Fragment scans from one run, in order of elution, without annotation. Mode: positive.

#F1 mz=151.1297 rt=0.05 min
x = [90.8988,94.0625,118.0678,119.8925,120.0827,122.0992,130.9655,132.0028,134.0961,135.1029,136.1071,142.9841,148.1053,151.1300]
intensity = [9,8,10,8,19,7,9,10,35,100,12,11,11,21]

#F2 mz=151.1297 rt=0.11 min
x = [97.0506,106.0643,119.0738,120.0805,122.0624,122.1012,133.1151,134.0951,135.1039,136.1051,137.1094,148.1083,149.1145,151.1300]
intensity = [2,3,5,15,2,3,3,45,100,20,3,3,2,26]

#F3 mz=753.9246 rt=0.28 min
x = [112.8936,129.1013,132.9048,175.0658,203.0528,206.8325,208.8427,358.7690,379.9766,429.1065,455.0439,534.8875,538.8903,572.7065]
intensity = [7,10,100,6,14,9,6,8,6,6,6,6,6,6]

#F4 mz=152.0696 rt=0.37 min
x = [106.0659,108.0451,110.0363,120.0807,123.1040,125.0704,134.0576,134.0952,135.0291,135.1032,136.1071,137.0450,150.0678,150.1269]
intensity = [5,8,8,6,4,4,17,18,7,50,17,4,6,100]

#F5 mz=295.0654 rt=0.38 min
x = [113.9362,135.1203,136.0148,143.0268,148.0228,152.0083,158.1571,159.0269,162.1010,208.9966,229.0497,235.0208,235.1192,237.0185]
intensity = [8,11,8,9,11,10,8,100,8,9,8,10,13,9]

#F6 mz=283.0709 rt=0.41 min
x = [107.0521,109.1000,154.0839,159.0268,188.0237,193.0178,199.0028,205.0336,219.0742,223.0206,224.9776,272.0294,281.1038,283.0726]
intensity = [12,10,11,10,10,10,11,12,28,13,12,12,12,100]

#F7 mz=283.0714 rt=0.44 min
x = [131.1066,132.1013,141.0722,153.0332,154.0804,155.0191,162.8976,216.0379,219.0755,224.9506,231.9473,241.9215,263.0482,283.0706]
intensity = [11,10,12,11,19,11,14,11,16,11,10,12,11,100]

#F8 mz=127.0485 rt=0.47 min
x = [97.0368,109.0392,110.0232,110.9772,116.9297,125.0749,127.0492]
intensity = [10,11,44,10,10,11,100]

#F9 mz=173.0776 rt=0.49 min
x = [127.0435,130.0640,132.0044,133.0026,136.9239,137.0613,147.0665,150.0150,150.9672,151.9862,155.0885,156.9655,171.0988,173.0778]
intensity = [6,4,11,4,4,4,4,7,4,4,4,4,4,100]

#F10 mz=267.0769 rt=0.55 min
x = [116.0212,143.9852,167.9633,176.0533,193.0371,201.0491,203.0785,204.0829,212.1011,221.0890,246.1560,250.1660,252.0532,267.0764]
intensity = [3,4,3,6,3,3,38,4,3,8,3,3,4,100]

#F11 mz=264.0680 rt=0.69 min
x = [100.9936,107.0470,113.0711,120.0799,130.0650,154.0642,169.0769,171.9799,176.0572,181.0994,193.0649,203.0763,221.0930,262.0357]
intensity = [25,48,29,28,30,25,27,32,43,27,28,100,49,31]

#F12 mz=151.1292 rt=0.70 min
x = [94.0817,97.9901,102.0122,106.0660,115.9526,120.0806,121.0830,122.0376,133.0141,134.0076,134.0965,135.1031,136.1065,151.1316]
intensity = [5,5,7,5,5,15,6,5,5,5,52,100,9,24]

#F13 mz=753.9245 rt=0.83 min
x = [130.1604,132.9041,133.1748,272.8474,421.4761,437.0956,494.1123,501.0468,508.9900,530.8806,568.1379,602.0007,687.1612,721.8651]
intensity = [10,100,10,12,13,16,10,11,10,12,14,10,10,9]

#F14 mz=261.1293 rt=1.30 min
x = [129.0953,129.9742,131.9740,153.9579,163.0347,200.0176,205.0364,217.0424,219.9195,226.1283,231.9746,237.9416,240.9968,261.1296]
intensity = [6,8,8,8,5,10,7,5,8,7,6,8,8,100]

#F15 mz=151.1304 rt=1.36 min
x = [93.0555,110.0107,111.0109,120.0864,125.0593,126.9964,132.0046,134.0955,135.1034,135.8964,136.1055,146.9907,148.1129,151.1304]
intensity = [7,11,10,12,10,12,9,59,100,8,21,9,17,21]

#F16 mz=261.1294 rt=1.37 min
x = [130.0695,155.0711,168.9888,180.9924,181.0808,191.9740,197.0861,206.9272,219.1085,221.2673,227.0719,235.1073,259.1098,261.1294]
intensity = [6,7,9,6,6,7,6,7,6,8,7,9,15,100]

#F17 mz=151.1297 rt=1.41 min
x = [95.0771,108.0655,119.0201,120.0819,128.9822,131.9977,132.0837,132.9658,133.0071,134.0969,135.1033,136.1069,148.1124,151.1303]
intensity = [15,15,15,24,12,11,12,11,11,23,100,36,14,43]

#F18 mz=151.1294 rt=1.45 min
x = [104.0057,107.0891,120.0789,122.0154,124.0353,132.0048,134.0942,134.1180,135.1018,136.1042,137.1055,140.0528,145.9284,151.1303]
intensity = [13,14,12,11,15,26,56,13,100,24,11,10,12,37]

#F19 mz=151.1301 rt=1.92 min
x = [90.9746,107.0788,108.0779,117.0717,120.0791,128.0234,130.9995,132.0000,133.0048,134.0968,135.1043,136.1057,148.1099,151.1304]
intensity = [10,11,12,10,13,9,11,13,9,78,100,19,11,55]

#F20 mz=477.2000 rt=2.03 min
x = [197.1260,235.0728,253.0853,271.0948,281.0801,283.1021,289.1035,299.0905,300.0933,317.1018,318.1069,446.0575,461.2163,477.1998]
intensity = [18,17,17,27,43,35,21,95,22,100,18,12,13,27]

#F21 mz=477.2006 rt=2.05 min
x = [235.0727,253.0846,271.0959,281.0794,282.0838,283.1048,284.1051,289.1067,299.0894,300.0944,317.1012,318.1028,461.2222,477.1988]
intensity = [23,15,20,59,8,22,12,20,100,25,51,11,8,34]

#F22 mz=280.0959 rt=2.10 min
x = [135.0925,149.0436,154.0739,155.0810,168.0444,169.1286,183.0411,188.1155,197.1271,212.0691,217.1304,247.0580,261.1203,280.0969]
intensity = [9,8,12,8,8,11,8,10,8,15,9,8,14,100]

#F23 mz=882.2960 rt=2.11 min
x = [299.0736,333.0508,335.1013,359.0497,360.0550,361.0447,362.0639,363.0476,380.0758,575.1550,577.1578,621.1620,622.1798,623.1828]
intensity = [24,23,17,18,17,100,56,28,51,59,19,41,76,25]

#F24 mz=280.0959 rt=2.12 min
x = [98.0590,107.0477,136.0743,147.0437,150.0320,155.0820,175.0092,183.0448,193.0149,222.9963,261.1226,262.1253,271.0715,280.0960]
intensity = [11,7,15,8,7,11,11,7,9,12,26,10,9,100]

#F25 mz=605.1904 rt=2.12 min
x = [280.0942,299.0674,300.0709,317.0791,318.0894,335.0901,336.0923,345.0758,346.0759,363.0825,364.0858,559.1852,560.1862,605.1948]
intensity = [16,80,20,100,21,93,14,57,30,88,19,32,25,12]

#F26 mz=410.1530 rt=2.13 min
x = [161.0434,235.0797,245.0860,261.1189,280.0952,281.1007,282.0912,283.0899,299.0704,301.1053,317.0822,330.1152,335.0974,336.0948]
intensity = [10,17,10,15,100,10,15,14,27,10,21,10,30,13]

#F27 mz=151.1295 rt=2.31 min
x = [110.0052,111.0087,112.9906,120.0813,124.9880,131.9998,133.0094,134.0953,134.9434,135.0069,135.1030,136.1039,137.0775,151.1293]
intensity = [10,7,8,12,5,17,8,28,9,8,100,7,4,17]

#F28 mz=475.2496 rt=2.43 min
x = [178.9206,227.1396,245.9156,247.1027,249.0685,249.1191,250.0683,250.1200,251.0827,266.1170,267.1337,268.1468,269.0340,427.0715]
intensity = [9,10,8,11,14,100,8,12,13,8,33,8,8,8]

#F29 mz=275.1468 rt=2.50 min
x = [130.9722,194.9388,203.0691,210.9549,212.9387,226.0685,233.1068,234.1289,236.9144,245.1455,252.0678,253.9704,261.1087,275.1451]
intensity = [12,19,10,13,11,11,11,10,11,12,10,11,13,100]

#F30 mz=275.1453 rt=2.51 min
x = [101.9458,139.0302,149.9102,152.0721,179.0671,195.9153,200.0373,230.9361,233.9979,239.0851,242.9907,245.1049,251.9761,275.1447]
intensity = [11,5,6,5,5,6,6,5,7,7,6,6,5,100]

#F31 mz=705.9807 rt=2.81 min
x = [213.9660,228.0718,410.4557,418.1972,537.9869,594.5135,602.0190,603.0263,616.9713,643.1269,644.0129,645.0129,688.5179,705.9808]
intensity = [19,15,13,15,13,17,12,12,15,13,100,37,12,18]

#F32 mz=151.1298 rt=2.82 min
x = [111.0003,118.9853,120.0805,122.0932,128.0234,131.9998,134.0958,135.1026,136.1063,137.1055,143.9995,144.0640,151.1314]
intensity = [8,9,15,10,8,11,41,100,28,5,9,6,25]

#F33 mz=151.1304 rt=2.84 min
x = [92.9481,106.0024,110.0086,117.0675,118.0688,120.0805,130.0128,132.0062,133.0049,134.0963,135.1032,135.1342,136.1077,151.1301]
intensity = [7,7,8,8,8,8,8,16,7,20,100,8,15,21]

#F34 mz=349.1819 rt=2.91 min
x = [108.0924,146.9544,153.1341,169.0017,190.0814,211.1340,248.0518,269.8768,292.0367,303.0708,309.2232,321.0781,327.1027,349.1832]
intensity = [13,10,12,9,9,10,10,10,13,8,9,10,15,100]

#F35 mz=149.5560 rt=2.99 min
x = [106.0270,107.0026,119.0675,120.0812,124.0775,130.0264,132.0043,134.0605,134.0962,135.1040,135.1319,135.9127,136.1067,148.0446]
intensity = [12,7,10,11,9,8,10,5,82,100,6,6,22,6]

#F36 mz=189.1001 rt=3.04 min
x = [91.0525,118.9392,128.0424,131.0018,141.0344,150.0381,159.0092,159.0428,168.0485,168.0975,169.1286,171.0025,172.0359,177.0532]
intensity = [12,10,11,9,10,10,12,17,100,11,9,10,22,73]

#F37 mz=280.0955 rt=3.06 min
x = [122.0880,127.0412,136.0495,170.0765,177.0514,199.0582,206.0807,209.1069,216.9193,237.1010,238.1047,261.1220,265.0968,280.0946]
intensity = [7,7,6,6,6,7,6,15,6,37,13,19,39,100]

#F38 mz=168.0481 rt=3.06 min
x = [105.9982,115.0553,120.9910,124.9880,125.0570,126.0315,127.0794,138.0463,142.0629,145.0163,150.0418,152.0328,155.0141,168.0459]
intensity = [36,100,34,36,48,45,55,38,69,33,51,44,36,87]

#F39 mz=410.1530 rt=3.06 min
x = [168.0510,168.0871,213.0644,221.0779,225.1088,244.0611,261.1191,280.0970,281.0974,299.0731,305.0881,317.0773,335.0913,359.0700]
intensity = [8,7,13,7,11,7,22,100,7,9,8,53,11,8]

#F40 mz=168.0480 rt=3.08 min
x = [91.0543,108.0903,115.0513,120.0798,121.9912,124.1129,137.0546,139.1084,140.0481,141.0319,142.0630,143.0243,159.0392,168.0455]
intensity = [54,64,100,55,62,53,65,57,57,69,54,62,65,68]

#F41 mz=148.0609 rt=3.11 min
x = [104.0057,107.0767,117.9541,119.0656,120.0776,122.0902,131.9602,132.0047,134.0967,135.1032]
intensity = [7,8,9,9,9,7,4,15,35,100]

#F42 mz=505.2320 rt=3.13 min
x = [249.0894,267.1017,277.0851,285.1119,293.1298,295.1021,296.1017,297.1118,303.1213,313.1061,314.1067,331.1171,332.1185,505.2280]
intensity = [19,34,10,46,8,53,9,10,22,100,19,45,17,62]

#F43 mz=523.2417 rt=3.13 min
x = [211.1421,267.0931,284.0987,285.0967,295.0965,303.1246,311.0672,313.1026,329.0774,331.1146,493.2085,505.2362,521.2075,523.2401]
intensity = [31,38,21,37,39,30,47,83,68,62,48,100,26,22]

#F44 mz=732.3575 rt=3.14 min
x = [311.0660,312.0840,329.0767,330.0950,331.0938,348.1053,475.2042,493.2103,494.2036,521.2056,522.2168,523.2185,524.2168,540.2336]
intensity = [60,89,36,78,23,86,33,36,24,64,100,30,24,61]

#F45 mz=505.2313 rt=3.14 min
x = [249.0906,253.9005,267.0994,280.1276,285.1113,295.1030,296.1052,299.1453,303.1227,313.1057,314.1103,331.1191,489.2592,505.2269]
intensity = [35,13,29,13,28,37,29,14,22,100,35,40,15,28]

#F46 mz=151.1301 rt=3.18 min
x = [103.0601,106.0024,106.0639,120.0811,122.0947,128.0122,130.9631,132.0039,134.0957,134.9445,135.1041,136.1055,149.1145,151.1289]
intensity = [10,12,21,26,15,11,15,12,48,10,100,24,10,46]

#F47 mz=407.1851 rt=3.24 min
x = [101.9478,147.1090,148.0567,154.0765,194.1116,198.0522,208.2579,211.1470,236.0054,250.0968,273.0972,304.0551,323.2213,407.1885]
intensity = [22,15,17,16,13,27,17,22,15,14,18,15,14,100]

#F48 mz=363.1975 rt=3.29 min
x = [102.9672,149.0950,152.0672,158.9189,168.0278,194.1131,245.0800,251.1459,271.0127,297.1127,347.1219,352.1906,361.1587,363.1976]
intensity = [10,9,9,9,9,9,13,12,11,10,12,9,10,100]

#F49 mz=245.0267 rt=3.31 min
x = [123.0466,146.0632,151.0064,151.0748,173.1014,177.0408,178.0353,183.0062,184.8795,216.0935,220.9804,223.0176,226.0770,245.0275]
intensity = [5,4,5,5,4,4,5,5,5,4,4,5,9,100]

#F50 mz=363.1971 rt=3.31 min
x = [139.0044,155.9771,174.0900,179.0425,188.9308,227.9215,260.9872,262.0936,269.0961,317.1090,320.0147,321.9616,344.9954,363.1981]
intensity = [8,9,9,8,8,8,9,10,8,8,8,8,11,100]

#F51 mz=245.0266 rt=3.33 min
x = [96.0552,103.0540,105.0680,131.0451,149.0541,154.0665,184.0145,219.0850,226.0474,228.1018,237.0858,240.0985,243.1209,245.0270]
intensity = [9,7,6,7,8,9,6,7,7,8,8,6,10,100]

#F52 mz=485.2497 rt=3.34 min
x = [138.1268,162.0294,180.0400,211.1419,247.1213,265.1276,275.1063,277.1078,293.1259,438.2497,465.2408,466.2514,483.2542,485.2505]
intensity = [13,12,12,13,13,11,15,12,21,12,36,19,97,100]

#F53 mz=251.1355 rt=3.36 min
x = [127.0300,138.0159,165.1431,168.1348,170.0113,181.1371,195.0582,195.0971,211.1413,233.1246,240.1418,248.1254,249.1059,249.1277]
intensity = [10,10,12,9,10,12,10,11,100,50,10,16,13,10]

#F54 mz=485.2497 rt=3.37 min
x = [162.0304,183.1472,211.1446,265.1298,273.1223,291.1192,293.1234,297.1299,462.5558,465.2436,466.2411,467.2447,483.2565,485.2518]
intensity = [22,12,26,12,17,16,17,15,12,33,15,13,65,100]

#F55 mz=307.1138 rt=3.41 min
x = [137.0333,172.0399,181.0514,203.0265,217.0747,245.0208,246.1373,260.0741,260.9928,265.2315,269.0243,291.1532,304.9789,307.1137]
intensity = [12,11,11,12,12,14,11,12,10,12,13,12,10,100]

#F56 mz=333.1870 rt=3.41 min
x = [103.0924,179.9738,187.0507,202.0776,233.1188,249.0859,252.0867,265.2510,267.8993,274.1144,304.1210,313.0944,315.1769,333.1877]
intensity = [8,8,11,9,9,8,8,8,8,9,10,9,9,100]

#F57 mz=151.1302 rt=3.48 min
x = [89.8958,95.0727,109.9815,110.0086,110.9763,112.0365,120.0843,128.0190,130.0605,133.0118,134.0950,135.1039,136.1064,151.1306]
intensity = [8,8,10,15,7,7,11,8,8,7,53,100,14,36]

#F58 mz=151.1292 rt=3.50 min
x = [104.9110,106.0661,108.0821,110.0133,119.0071,120.0812,132.0020,132.9774,133.0898,134.0956,135.1025,136.1077,147.0414,151.1279]
intensity = [8,8,6,9,9,15,12,7,8,38,100,14,9,26]

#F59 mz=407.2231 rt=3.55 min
x = [178.9713,205.9351,212.0200,222.0201,232.0626,232.9579,260.9447,281.0378,310.8987,310.9302,316.0927,323.2163,384.0504,407.2235]
intensity = [12,8,12,10,10,9,9,10,9,10,9,9,8,100]

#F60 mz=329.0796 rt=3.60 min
x = [169.0051,177.0170,236.0513,251.1239,264.0919,268.1089,274.0745,274.9917,283.0754,288.0644,301.0871,312.1984,319.0970,329.0759]
intensity = [19,23,11,12,11,16,18,13,86,12,100,11,67,45]

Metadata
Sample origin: Streptococcus mitis
Mass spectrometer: maXis
Material: biofilm extract
Data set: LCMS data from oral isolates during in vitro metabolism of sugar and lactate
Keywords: oral bacteria
MassIVE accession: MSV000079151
